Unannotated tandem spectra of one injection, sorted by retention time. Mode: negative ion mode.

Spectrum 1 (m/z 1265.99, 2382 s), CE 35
moz = [1106.09];
intensity = [1.000];

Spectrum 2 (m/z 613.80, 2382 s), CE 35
moz = [605.44, 596.95, 595.88, 594.83, 581.30, 577.43, 567.83, 566.87, 543.67, 539.05, 524.71, 517.32, 444.90, 314.96];
intensity = [0.268, 0.438, 0.688, 0.360, 0.240, 0.146, 0.728, 1.000, 0.324, 0.972, 0.235, 0.099, 0.195, 0.267];

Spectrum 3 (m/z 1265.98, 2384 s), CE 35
moz = [1191.71, 1106.01];
intensity = [0.406, 1.000];

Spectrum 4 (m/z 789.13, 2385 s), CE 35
moz = [771.11, 766.88, 765.55, 745.41, 744.72, 733.94, 729.47, 709.75, 677.23, 654.77];
intensity = [0.372, 0.145, 1.000, 0.097, 0.238, 0.142, 0.190, 0.070, 0.089, 0.051];

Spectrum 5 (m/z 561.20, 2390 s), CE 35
moz = [546.19, 543.98, 542.81, 536.28, 532.88, 529.41, 528.16, 525.11, 515.25, 508.36, 492.65, 490.70, 487.18];
intensity = [0.071, 1.000, 0.284, 0.103, 0.941, 0.480, 0.158, 0.521, 0.257, 0.488, 0.087, 0.203, 0.187];

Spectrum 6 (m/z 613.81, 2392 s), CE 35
moz = [613.90, 590.37, 581.45, 580.03, 570.20, 568.98, 567.90, 566.93, 549.86, 546.18, 528.52, 521.09, 458.66, 329.15];
intensity = [0.357, 0.818, 0.531, 0.141, 0.351, 0.288, 0.847, 0.803, 0.369, 0.284, 1.000, 0.427, 0.302, 0.148];

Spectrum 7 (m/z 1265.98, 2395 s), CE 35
moz = [1245.55, 1105.97, 1005.89];
intensity = [0.104, 1.000, 0.058];

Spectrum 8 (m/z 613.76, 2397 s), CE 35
moz = [604.98, 604.36, 594.89, 594.13, 590.00, 577.73, 568.04, 567.16, 557.14, 545.31, 493.22, 486.49, 485.30, 289.88];
intensity = [0.372, 0.682, 0.433, 0.793, 0.440, 0.664, 0.698, 0.593, 0.576, 1.000, 0.327, 0.323, 0.322, 0.467];

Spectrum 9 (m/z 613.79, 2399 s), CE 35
moz = [595.98, 595.14, 591.93, 582.10, 569.10, 543.10, 533.34, 528.17, 526.34, 509.01, 465.29, 329.80, 316.77, 210.95];
intensity = [1.000, 0.720, 0.146, 0.167, 0.466, 0.217, 0.291, 0.146, 0.132, 0.552, 0.130, 0.166, 0.173, 0.156];

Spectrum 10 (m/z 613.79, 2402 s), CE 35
moz = [604.88, 598.95, 595.86, 590.67, 590.05, 589.39, 573.76, 569.42, 567.74, 566.81, 554.66, 550.36, 523.98, 521.54];
intensity = [0.085, 0.194, 0.134, 0.179, 0.216, 0.096, 0.321, 0.144, 1.000, 0.108, 0.099, 0.079, 0.316, 0.176];

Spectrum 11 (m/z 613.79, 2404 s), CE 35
moz = [604.92, 596.56, 595.92, 595.19, 585.57, 582.38, 567.22, 550.52, 532.35, 528.81, 523.61, 500.12, 421.59, 320.95];
intensity = [0.531, 0.114, 1.000, 0.393, 0.214, 0.123, 0.403, 0.495, 0.295, 0.489, 0.120, 0.780, 0.104, 0.334];

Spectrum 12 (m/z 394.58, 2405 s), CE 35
moz = [386.38, 385.35, 377.06, 376.06, 351.42, 349.07, 348.11, 345.54, 333.15, 325.97, 306.02, 297.72, 287.04, 274.20];
intensity = [0.141, 0.421, 0.689, 0.405, 0.174, 1.000, 0.507, 0.276, 0.111, 0.124, 0.189, 0.113, 0.158, 0.219];

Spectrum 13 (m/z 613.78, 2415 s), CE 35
moz = [605.30, 604.06, 597.06, 595.97, 594.95, 591.31, 590.30, 586.72, 585.48, 569.39, 567.66, 559.66, 548.95, 541.09];
intensity = [1.000, 0.208, 0.285, 0.386, 0.941, 0.536, 0.705, 0.314, 0.635, 0.346, 0.261, 0.247, 0.238, 0.557];

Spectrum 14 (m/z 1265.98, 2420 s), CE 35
moz = [1106.02];
intensity = [1.000];

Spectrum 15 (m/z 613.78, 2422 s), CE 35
moz = [604.87, 600.57, 595.70, 590.40, 577.78, 570.98, 568.66, 568.00, 566.98, 553.33, 549.67, 536.53, 468.06, 441.10];
intensity = [1.000, 0.305, 0.738, 0.145, 0.100, 0.359, 0.204, 0.326, 0.916, 0.155, 0.189, 0.750, 0.340, 0.116];

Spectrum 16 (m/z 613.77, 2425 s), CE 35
moz = [604.43, 595.56, 571.13, 569.08, 550.06, 543.05, 535.94, 530.73, 527.20, 466.94, 455.17, 447.04, 431.35, 377.22];
intensity = [0.635, 1.000, 0.154, 0.115, 0.358, 0.191, 0.152, 0.159, 0.201, 0.107, 0.279, 0.169, 0.220, 0.287];

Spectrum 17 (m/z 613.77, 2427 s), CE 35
moz = [605.17, 603.64, 595.80, 595.05, 581.62, 577.21, 573.48, 568.09, 567.00, 553.70, 547.10, 543.15, 509.03, 368.35];
intensity = [0.482, 0.184, 0.274, 0.188, 0.605, 0.430, 1.000, 0.369, 0.396, 0.144, 0.436, 0.183, 0.144, 0.231];

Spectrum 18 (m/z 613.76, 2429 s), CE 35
moz = [605.09, 603.64, 601.28, 598.92, 595.57, 591.37, 589.64, 576.68, 568.09, 567.12, 502.53, 472.95, 469.44, 436.83];
intensity = [0.921, 0.224, 0.247, 0.545, 0.939, 0.221, 0.557, 0.117, 0.611, 1.000, 0.241, 0.163, 0.247, 0.115];

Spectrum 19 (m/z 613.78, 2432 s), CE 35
moz = [614.05, 596.95, 595.68, 590.88, 588.80, 577.26, 575.91, 571.11, 569.95, 569.00, 549.61, 540.06, 512.66, 475.02];
intensity = [0.313, 0.144, 1.000, 0.138, 0.099, 0.064, 0.148, 0.079, 0.156, 0.151, 0.122, 0.071, 0.072, 0.111];

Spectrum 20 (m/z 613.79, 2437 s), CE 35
moz = [606.48, 597.03, 595.14, 582.25, 576.78, 568.65, 566.00, 560.49, 559.44, 551.99, 549.91, 519.07, 450.13, 446.98];
intensity = [0.290, 0.272, 0.568, 0.451, 0.792, 0.311, 0.690, 0.434, 0.477, 1.000, 0.571, 0.382, 0.288, 0.430];

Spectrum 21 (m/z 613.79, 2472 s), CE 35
moz = [595.98, 594.87, 590.48, 584.38, 568.11, 566.93, 556.15, 551.98, 517.31, 505.99, 327.32];
intensity = [1.000, 0.509, 0.851, 0.322, 0.609, 0.420, 0.205, 0.552, 0.315, 0.236, 0.242];

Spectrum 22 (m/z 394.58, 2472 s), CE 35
moz = [392.96, 379.06, 377.22, 376.34, 363.87, 358.23, 351.22, 350.21, 349.24, 347.96, 333.31, 320.84, 292.90, 291.45];
intensity = [0.161, 0.236, 1.000, 0.595, 0.539, 0.127, 0.365, 0.140, 0.672, 0.766, 0.485, 0.224, 0.108, 0.093];

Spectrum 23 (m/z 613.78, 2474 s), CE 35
moz = [605.79, 604.15, 596.95, 595.92, 594.82, 591.23, 589.63, 573.11, 567.96, 567.09, 541.80, 514.16, 467.99, 386.02];
intensity = [0.187, 0.444, 0.255, 1.000, 0.398, 0.219, 0.261, 0.922, 0.699, 0.315, 0.187, 0.270, 0.228, 0.391];

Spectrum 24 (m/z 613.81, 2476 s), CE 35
moz = [597.07, 595.90, 594.88, 590.42, 588.88, 582.35, 580.41, 570.22, 568.91, 567.67, 534.87, 522.03, 517.22, 513.65];
intensity = [0.237, 1.000, 0.137, 0.120, 0.252, 0.108, 0.282, 0.224, 0.113, 0.470, 0.176, 0.267, 0.138, 0.146];

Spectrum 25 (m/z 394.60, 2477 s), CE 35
moz = [376.97, 376.13, 358.20, 351.04, 349.27, 347.92, 333.22, 332.05, 331.18, 327.00, 293.46, 291.31, 287.16, 190.77];
intensity = [1.000, 0.497, 0.522, 0.402, 0.506, 0.622, 0.196, 0.289, 0.276, 0.208, 0.199, 0.318, 0.341, 0.309];

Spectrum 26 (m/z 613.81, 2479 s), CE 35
moz = [605.95, 604.33, 595.96, 594.55, 592.46, 591.00, 583.07, 569.17, 567.72, 557.24, 533.20, 497.55, 467.03, 403.13];
intensity = [0.704, 0.353, 0.165, 0.552, 0.808, 0.766, 0.165, 0.303, 1.000, 0.156, 0.092, 0.127, 0.121, 0.221];

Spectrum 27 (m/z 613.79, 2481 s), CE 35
moz = [598.95, 595.89, 590.49, 584.84, 581.28, 567.64, 566.94, 565.78, 551.46, 544.95, 532.81, 530.06, 493.23, 308.06];
intensity = [0.113, 0.648, 0.565, 0.053, 0.049, 1.000, 0.134, 0.342, 0.053, 0.074, 0.060, 0.102, 0.086, 0.096];

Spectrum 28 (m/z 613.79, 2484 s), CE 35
moz = [605.32, 596.87, 595.93, 594.90, 591.78, 588.05, 571.82, 569.84, 569.19, 567.98, 567.02, 538.88, 527.36, 483.26];
intensity = [1.000, 0.600, 0.709, 0.986, 0.552, 0.403, 0.339, 0.200, 0.983, 0.398, 0.276, 0.248, 0.264, 0.422];

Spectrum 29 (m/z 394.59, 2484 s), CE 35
moz = [386.31, 376.97, 375.91, 374.97, 364.98, 357.26, 351.23, 350.02, 349.35, 348.71, 327.16, 325.16, 309.05, 236.11];
intensity = [0.247, 0.571, 0.892, 0.160, 0.536, 0.521, 0.314, 0.355, 0.189, 1.000, 0.408, 0.411, 0.711, 0.183];

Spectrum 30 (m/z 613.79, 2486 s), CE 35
moz = [613.95, 605.03, 595.51, 591.02, 585.71, 569.57, 568.11, 567.45, 538.99, 526.00, 517.45, 513.17, 500.42, 499.29];
intensity = [0.250, 0.306, 1.000, 0.616, 0.633, 0.178, 0.161, 0.981, 0.290, 0.230, 0.335, 0.183, 0.258, 0.211];

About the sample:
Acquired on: LTQ-FT (Thermo Fisher Scientific)
This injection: blank injection
Title: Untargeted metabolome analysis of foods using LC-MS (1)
